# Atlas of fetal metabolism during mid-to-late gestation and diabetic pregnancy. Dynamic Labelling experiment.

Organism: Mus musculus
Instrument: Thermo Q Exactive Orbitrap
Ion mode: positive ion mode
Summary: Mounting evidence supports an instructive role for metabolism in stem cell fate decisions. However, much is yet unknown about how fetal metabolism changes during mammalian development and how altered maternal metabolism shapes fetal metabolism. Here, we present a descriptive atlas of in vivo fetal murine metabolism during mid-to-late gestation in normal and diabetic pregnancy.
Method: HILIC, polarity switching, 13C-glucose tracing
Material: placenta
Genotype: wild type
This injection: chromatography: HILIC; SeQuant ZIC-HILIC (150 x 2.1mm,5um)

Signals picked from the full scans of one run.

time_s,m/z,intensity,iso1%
755,335.1560,4.3e3,-
755,273.9590,2.8e3,-
758,193.0941,5.5e4,-
758,664.7825,2.8e4,63
758,410.0028,2.6e4,-
758,209.0680,1.4e4,-
758,261.1200,1.3e4,-
758,396.9143,3.8e3,-
758,378.8727,3.4e3,-
762,304.0650,9.0e4,-
762,366.0391,8.9e4,-
762,143.0392,7.0e4,-
762,206.1513,5.2e4,21
762,388.0209,4.8e4,-
762,276.0702,3.4e4,-
762,286.0545,3.0e4,-
762,555.1443,2.2e4,-
762,348.0700,7.0e3,-
762,311.9436,4.0e3,-
762,187.1071,3.7e3,-
762,141.1018,3.2e3,-
765,115.0502,3.5e3,-
765,166.0857,3.1e3,-
768,354.9979,6.4e3,-
768,236.0803,4.6e3,-
768,133.1008,4.0e3,-
771,95.0606,6.4e4,9
771,147.1053,4.9e4,-
771,112.0756,3.4e4,-
771,147.1033,2.3e4,-
771,251.0534,1.1e4,-
771,229.0732,8.2e3,-
771,285.0681,6.9e3,-
771,212.0604,6.3e3,-
771,232.0717,6.0e3,-
771,501.1027,5.9e3,-
771,150.1121,5.7e3,-
771,94.0653,5.2e3,-
771,87.0556,4.5e3,-
771,369.0218,4.3e3,-
